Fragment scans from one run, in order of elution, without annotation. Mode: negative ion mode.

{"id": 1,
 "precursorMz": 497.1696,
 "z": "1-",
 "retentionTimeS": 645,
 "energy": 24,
 "mz": [69.0011,92.0747,142.0836,151.9490,171.9828,213.9563,306.8766,497.1682],
 "intensity": [156,607,170,172,193,156,162,999]}

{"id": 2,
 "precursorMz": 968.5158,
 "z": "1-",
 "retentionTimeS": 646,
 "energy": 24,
 "mz": [92.0714,92.0772,100.0077,105.0805,241.0129,281.2497,281.6960,303.2321,308.1712,386.1110,877.1961,883.5353,884.5394,885.5320],
 "intensity": [371,329,187,194,241,396,186,278,198,201,281,999,640,234]}

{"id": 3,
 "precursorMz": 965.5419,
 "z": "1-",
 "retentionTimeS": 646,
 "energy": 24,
 "mz": [92.0753,281.2470,303.2332,378.8061,435.7386,491.8439,589.0261,787.9809,823.1678,883.5410,884.5316],
 "intensity": [247,227,200,198,190,209,241,233,220,999,366]}

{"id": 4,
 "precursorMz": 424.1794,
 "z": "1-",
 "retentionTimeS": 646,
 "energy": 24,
 "mz": [61.9869,92.0760,181.8461,228.9047,235.0541,259.3018,339.2008,340.2028],
 "intensity": [411,436,126,137,129,145,999,198]}

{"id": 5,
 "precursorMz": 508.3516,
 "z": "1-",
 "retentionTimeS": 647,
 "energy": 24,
 "mz": [59.0125,61.9871,89.0221,92.0748],
 "intensity": [553,999,69,186]}

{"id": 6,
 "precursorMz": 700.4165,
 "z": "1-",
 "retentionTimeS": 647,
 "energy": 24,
 "mz": [52.9005,61.9870,66.0185,77.9984,92.0748,148.0290,159.8326,255.2334,322.7963,342.2423,496.1766],
 "intensity": [85,999,70,85,316,87,90,138,81,105,125]}

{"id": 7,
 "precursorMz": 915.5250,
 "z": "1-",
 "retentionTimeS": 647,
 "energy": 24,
 "mz": [90.9290,92.0760,96.0427,137.0534,145.9941,189.8006,392.1467,517.3893,833.5171,834.5262],
 "intensity": [310,447,305,342,371,316,395,376,999,679]}

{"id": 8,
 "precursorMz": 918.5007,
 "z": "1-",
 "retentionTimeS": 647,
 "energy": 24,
 "mz": [92.0734,205.2211,642.5998,743.1635,833.5165,834.5212],
 "intensity": [450,214,237,267,999,323]}

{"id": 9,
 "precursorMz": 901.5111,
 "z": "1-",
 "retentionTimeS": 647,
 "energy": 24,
 "mz": [99.9701,177.1954,367.9829,438.6802,475.4176,833.5183,834.5316,893.9524],
 "intensity": [262,288,333,321,377,999,605,341]}

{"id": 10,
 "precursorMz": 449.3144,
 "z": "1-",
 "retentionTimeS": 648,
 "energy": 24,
 "mz": [61.9870,70.9169,92.0655,92.0719,101.9906,176.9536,421.0054],
 "intensity": [999,505,485,505,550,435,546]}

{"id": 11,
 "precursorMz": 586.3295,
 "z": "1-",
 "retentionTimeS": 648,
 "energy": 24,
 "mz": [61.9871,63.0791,77.9554,92.0752],
 "intensity": [999,33,38,61]}

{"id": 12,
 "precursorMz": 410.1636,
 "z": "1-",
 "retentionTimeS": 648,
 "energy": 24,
 "mz": [61.9868,92.0734,241.2173,325.1843,326.1878],
 "intensity": [151,145,146,999,257]}

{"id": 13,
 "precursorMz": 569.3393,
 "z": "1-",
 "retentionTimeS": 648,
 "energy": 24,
 "mz": [64.0807,121.0282,130.9164,313.9559,391.2350,392.2380,430.8200,455.6961,523.3331,557.4678],
 "intensity": [129,106,111,121,999,215,130,140,272,131]}

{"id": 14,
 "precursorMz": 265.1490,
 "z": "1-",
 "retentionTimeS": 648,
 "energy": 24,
 "mz": [61.9870,85.0857,96.9591,117.8777,122.9784,132.8234,152.9519,164.1005,200.7849,265.1489],
 "intensity": [260,105,198,132,109,115,118,110,137,999]}

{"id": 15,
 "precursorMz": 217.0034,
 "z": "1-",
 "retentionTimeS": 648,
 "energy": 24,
 "mz": [59.0125,61.9870,89.9898,92.0744,125.8914,170.8869,171.8848,174.9925,215.0094,217.0035],
 "intensity": [328,701,53,62,171,398,999,165,188,169]}

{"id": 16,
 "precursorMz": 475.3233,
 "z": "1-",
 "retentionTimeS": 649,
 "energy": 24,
 "mz": [56.0022,61.9870,138.0898,203.9833,311.1703,473.2826,475.3169],
 "intensity": [348,853,510,444,630,495,999]}

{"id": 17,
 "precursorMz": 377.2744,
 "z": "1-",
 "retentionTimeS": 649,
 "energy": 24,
 "mz": [92.0715,92.0770,284.2191,316.3663],
 "intensity": [999,914,486,557]}

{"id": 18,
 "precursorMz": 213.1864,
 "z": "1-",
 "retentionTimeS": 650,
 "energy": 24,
 "mz": [61.9871,83.0241,92.0725,104.8890,128.0342,147.9316,167.8717,168.9890,180.0337,193.1250,205.1659,211.1341,211.1706,213.1858],
 "intensity": [276,56,122,64,90,59,77,122,133,56,64,63,87,999]}

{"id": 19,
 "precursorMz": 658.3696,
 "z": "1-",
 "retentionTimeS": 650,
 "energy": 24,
 "mz": [61.9871,92.0760,167.9554,385.8417,409.9951,434.3807,595.4044,620.8431,629.4564],
 "intensity": [999,248,90,106,103,102,91,92,105]}

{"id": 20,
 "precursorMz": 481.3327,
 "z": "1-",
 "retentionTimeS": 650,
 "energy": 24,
 "mz": [61.9869,92.0745,172.1516,442.0542],
 "intensity": [999,569,581,596]}

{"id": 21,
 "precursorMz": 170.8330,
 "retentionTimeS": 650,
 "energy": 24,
 "mz": [58.8871,59.0126,61.9870,62.0880,89.0230,90.9874,125.8918,127.1120,134.8648,153.0915,168.8356,168.9889,169.0873,170.8328],
 "intensity": [41,109,229,43,88,65,360,149,82,64,255,121,72,999]}

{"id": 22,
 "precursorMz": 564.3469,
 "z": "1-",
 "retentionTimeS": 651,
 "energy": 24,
 "mz": [61.9869,92.0728,112.8945,558.2941,564.3458],
 "intensity": [96,234,87,96,999]}

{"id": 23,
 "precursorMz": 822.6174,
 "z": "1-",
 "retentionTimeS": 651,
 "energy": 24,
 "mz": [61.9870,100.1209,111.8482,125.8686,139.9742,160.1140,304.7550,452.0871,529.1840,597.7091,687.9748,688.0787],
 "intensity": [999,69,71,72,67,74,98,115,86,85,87,90]}

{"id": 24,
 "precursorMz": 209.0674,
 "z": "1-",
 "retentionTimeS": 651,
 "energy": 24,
 "mz": [59.0126,61.9870,76.9687,90.9222,92.0762,119.9616,127.0000,176.8578,191.0563,207.0120,209.0663],
 "intensity": [250,640,282,177,366,349,200,209,429,470,999]}

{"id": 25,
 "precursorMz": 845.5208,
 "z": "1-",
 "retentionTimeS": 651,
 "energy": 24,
 "mz": [61.9869,83.0235,92.0737,123.1106,213.9632,288.9447,437.7120,521.6456,531.9510,669.8348,795.3387],
 "intensity": [513,561,999,379,550,371,384,373,405,387,425]}

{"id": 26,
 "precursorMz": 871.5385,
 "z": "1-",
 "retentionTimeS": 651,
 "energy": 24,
 "mz": [63.0018,92.0749,153.8202,203.0561,341.3058,525.4605,871.5302],
 "intensity": [494,999,657,609,619,668,949]}

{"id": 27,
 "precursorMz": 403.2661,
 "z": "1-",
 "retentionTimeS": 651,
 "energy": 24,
 "mz": [61.9870,92.0723,92.0772,220.9718,269.0347,270.0354,403.2647],
 "intensity": [247,260,184,148,236,217,999]}

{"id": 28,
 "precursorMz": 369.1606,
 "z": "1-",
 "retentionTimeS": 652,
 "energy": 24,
 "mz": [50.9556,61.9870,83.0488,92.0746,237.8445,311.1695,331.8716],
 "intensity": [197,655,399,999,314,833,284]}

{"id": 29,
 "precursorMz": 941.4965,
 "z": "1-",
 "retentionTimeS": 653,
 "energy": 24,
 "mz": [82.9089,92.0719,92.0766,241.0128,263.8654,388.3986,442.4065,560.4258,859.5347,860.5358,883.5287],
 "intensity": [228,255,404,467,295,329,326,288,999,392,924]}

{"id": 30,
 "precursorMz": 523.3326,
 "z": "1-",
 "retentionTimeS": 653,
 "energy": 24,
 "mz": [61.9870,65.9925,70.9423,92.0731,159.8604,236.2654,258.9285,299.9708,391.2354],
 "intensity": [999,172,199,355,186,199,225,201,878]}

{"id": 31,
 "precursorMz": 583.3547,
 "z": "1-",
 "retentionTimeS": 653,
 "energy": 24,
 "mz": [57.9738,61.9870,79.0115,83.0488,92.0756,102.0077,130.8323,248.0475,326.3657,391.2339,523.3329],
 "intensity": [188,284,171,299,286,197,193,221,239,999,390]}

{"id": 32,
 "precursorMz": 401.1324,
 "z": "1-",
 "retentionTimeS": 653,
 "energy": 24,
 "mz": [61.9869,85.8706,110.0536,269.0348],
 "intensity": [273,191,223,999]}

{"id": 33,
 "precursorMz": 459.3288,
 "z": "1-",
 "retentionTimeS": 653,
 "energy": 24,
 "mz": [51.0353,51.0374,55.9135,60.0133,61.0049,92.0741,136.1365,166.9219,244.1813,283.7883,459.3280],
 "intensity": [18,41,14,15,16,22,15,18,16,17,999]}

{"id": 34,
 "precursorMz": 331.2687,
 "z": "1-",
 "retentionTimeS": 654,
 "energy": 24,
 "mz": [62.6512,67.3924,92.0746,174.6879,191.4833,331.2685],
 "intensity": [164,177,286,186,184,999]}

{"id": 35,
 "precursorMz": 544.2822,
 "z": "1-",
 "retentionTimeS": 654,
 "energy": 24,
 "mz": [61.9870,83.0236,92.0748,109.1071,271.9622,404.0565],
 "intensity": [999,379,306,152,162,150]}

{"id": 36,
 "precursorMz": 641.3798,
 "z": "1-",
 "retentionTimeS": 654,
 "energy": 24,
 "mz": [51.0668,92.0726,275.8136,463.2753,505.3221,595.3793,612.0326],
 "intensity": [364,999,497,805,594,522,448]}

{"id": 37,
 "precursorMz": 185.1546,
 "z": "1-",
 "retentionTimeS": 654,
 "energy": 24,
 "mz": [59.0124,61.9871,98.9460,115.9197,141.0916,185.1546],
 "intensity": [306,251,125,172,147,999]}

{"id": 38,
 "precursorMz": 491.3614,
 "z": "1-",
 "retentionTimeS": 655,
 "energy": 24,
 "mz": [54.9602,61.9871,126.1537,289.8792],
 "intensity": [590,999,845,858]}

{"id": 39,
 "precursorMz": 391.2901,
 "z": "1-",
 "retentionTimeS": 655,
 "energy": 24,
 "mz": [59.0125,60.0159,61.9870,68.0800,101.8590,184.9323],
 "intensity": [999,18,10,12,12,14]}

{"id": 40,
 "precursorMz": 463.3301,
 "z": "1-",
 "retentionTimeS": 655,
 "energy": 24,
 "mz": [59.0125,61.9870,158.1510,203.9789,331.8323,337.6925,398.9901,461.3412],
 "intensity": [999,391,50,53,51,51,56,145]}

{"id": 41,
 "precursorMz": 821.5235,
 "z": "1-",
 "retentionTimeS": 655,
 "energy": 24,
 "mz": [61.9870,92.0720,276.2565,281.2497,532.6819,579.2952,628.5226,818.9979,821.5204],
 "intensity": [999,166,122,122,138,153,200,172,296]}

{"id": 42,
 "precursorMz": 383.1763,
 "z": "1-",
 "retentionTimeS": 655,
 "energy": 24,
 "mz": [59.0126,60.0890,61.9870,92.0747,271.9769,297.1536,323.1559,324.1551,325.1845],
 "intensity": [999,78,192,173,111,255,258,113,157]}

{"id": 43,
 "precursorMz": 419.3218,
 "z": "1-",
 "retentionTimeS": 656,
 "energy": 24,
 "mz": [51.9417,59.0124,61.9869,130.9359,193.2419,221.0832],
 "intensity": [301,999,359,406,344,383]}

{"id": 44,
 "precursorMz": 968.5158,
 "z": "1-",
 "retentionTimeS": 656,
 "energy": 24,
 "mz": [92.0720,92.0774,151.8709,241.0124,283.2646,301.2195,337.9928,581.3127,766.8498,883.5344,884.5408,923.4388],
 "intensity": [249,243,112,458,251,213,124,135,140,999,617,150]}

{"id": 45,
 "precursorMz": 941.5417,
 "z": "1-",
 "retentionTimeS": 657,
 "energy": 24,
 "mz": [82.0823,92.0744,241.0119,255.2320,747.2152,859.5357,860.5297,883.5380,939.2632],
 "intensity": [135,341,347,180,186,999,423,297,192]}

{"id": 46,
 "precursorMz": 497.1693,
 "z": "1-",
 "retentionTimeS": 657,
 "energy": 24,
 "mz": [57.0636,61.9869,92.0744,146.9646,166.8120,171.9833,464.0289,497.1683],
 "intensity": [109,246,438,128,124,160,133,999]}

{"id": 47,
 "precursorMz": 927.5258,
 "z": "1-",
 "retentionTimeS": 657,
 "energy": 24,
 "mz": [69.9722,197.9893,241.0103,316.0342,396.4323,401.4955,467.9075,496.4688,616.8284,673.5004,859.5449,860.5354],
 "intensity": [152,208,244,182,182,185,218,188,219,203,999,442]}

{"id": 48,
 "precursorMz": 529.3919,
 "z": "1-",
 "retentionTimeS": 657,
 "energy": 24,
 "mz": [56.3577,83.0489,91.8294,112.7810,120.3355,121.7181,173.6408,311.1688],
 "intensity": [300,999,285,372,331,312,324,366]}

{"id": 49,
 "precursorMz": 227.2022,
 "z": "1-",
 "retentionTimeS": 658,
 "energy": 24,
 "mz": [59.0124,61.9870,74.0909,83.0240,92.0762,105.0442,107.8970,130.1067,146.1772,187.0634,224.1386,227.2019],
 "intensity": [49,114,40,44,67,33,31,36,37,32,34,999]}

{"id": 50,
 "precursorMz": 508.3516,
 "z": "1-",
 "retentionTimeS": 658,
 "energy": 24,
 "mz": [59.0125,61.9871,64.9085,75.9442,91.8951,92.0736,249.2308,343.8507,393.6606,411.1236,460.9106,478.4021],
 "intensity": [429,999,47,52,55,123,62,60,54,63,64,64]}

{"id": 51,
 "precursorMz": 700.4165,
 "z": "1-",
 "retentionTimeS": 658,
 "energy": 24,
 "mz": [61.9870,67.0840,92.0743,242.9075,347.4032,378.6511,506.3189],
 "intensity": [999,57,234,63,66,69,68]}

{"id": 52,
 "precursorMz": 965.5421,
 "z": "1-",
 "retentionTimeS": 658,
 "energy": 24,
 "mz": [152.9950,241.0115,243.0765,283.2649,306.2052,391.3017,583.8085,585.7827,588.0049,609.6387,883.5448,884.5386],
 "intensity": [201,352,202,297,213,249,269,245,226,272,999,339]}

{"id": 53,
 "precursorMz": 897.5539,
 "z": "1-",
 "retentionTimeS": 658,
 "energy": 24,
 "mz": [76.0327,172.0269,241.0113,269.2499,425.7858,812.9985,897.5453],
 "intensity": [349,283,615,426,330,370,999]}

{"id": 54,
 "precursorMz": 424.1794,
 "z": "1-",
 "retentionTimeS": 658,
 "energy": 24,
 "mz": [61.9869,63.0385,92.0730,127.1086,147.0245,171.0599,178.9362,227.2009,327.7406,339.2017,340.2032,362.1877,366.3437],
 "intensity": [238,95,187,111,108,102,110,115,112,999,192,114,122]}

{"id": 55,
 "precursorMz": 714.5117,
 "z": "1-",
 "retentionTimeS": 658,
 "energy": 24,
 "mz": [61.9870,293.2137,295.2295,296.2335,343.8203,619.2310,695.4827],
 "intensity": [406,492,999,380,330,329,325]}

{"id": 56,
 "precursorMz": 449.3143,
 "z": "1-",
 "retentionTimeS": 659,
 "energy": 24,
 "mz": [61.9870,92.0759,132.1572,339.8387,357.3122],
 "intensity": [999,928,572,614,627]}

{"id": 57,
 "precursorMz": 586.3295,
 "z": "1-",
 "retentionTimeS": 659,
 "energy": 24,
 "mz": [61.9870,92.0769,107.1259,255.2334,312.8263,429.1728],
 "intensity": [999,27,28,53,31,28]}

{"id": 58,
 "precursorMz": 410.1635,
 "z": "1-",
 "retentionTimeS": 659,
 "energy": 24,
 "mz": [61.9871,64.0574,73.0442,92.0731,111.0806,147.8687,282.2560,301.7564,325.1846,326.1897,340.2065,386.4631],
 "intensity": [111,66,63,118,83,65,74,76,999,154,107,82]}

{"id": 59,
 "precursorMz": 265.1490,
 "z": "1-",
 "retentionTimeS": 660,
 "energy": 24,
 "mz": [61.9869,69.9456,83.0238,92.0752,112.9080,173.1636,240.1554,265.1486],
 "intensity": [238,69,120,162,81,93,80,999]}

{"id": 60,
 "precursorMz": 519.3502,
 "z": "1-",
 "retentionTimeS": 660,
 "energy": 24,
 "mz": [51.0374,57.9743,59.0124,61.9871,459.3287,460.3312,468.4041],
 "intensity": [49,44,53,51,999,304,35]}

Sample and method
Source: Homo sapiens
Acquired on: Thermo Q Exactive Orbitrap
Study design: Untargeted lipidomics of three human cell types (THP1, K562 and mobilized peripheral blood CD34+ cells) at baseline, focusing on phospholipids relevant to endosomal antiviral immunity. The design compares cell types, each with three replicates, in both ionisation polarities.
Strain: THP1
Material: cultured cells
Genotype: IFITM3 overexpression
Run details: chromatography: Reversed phase; ACQUITY UPLC HSS T3 (150 x 2.1mm,1.8um); group: THP1 Oe-IFITM3
Title: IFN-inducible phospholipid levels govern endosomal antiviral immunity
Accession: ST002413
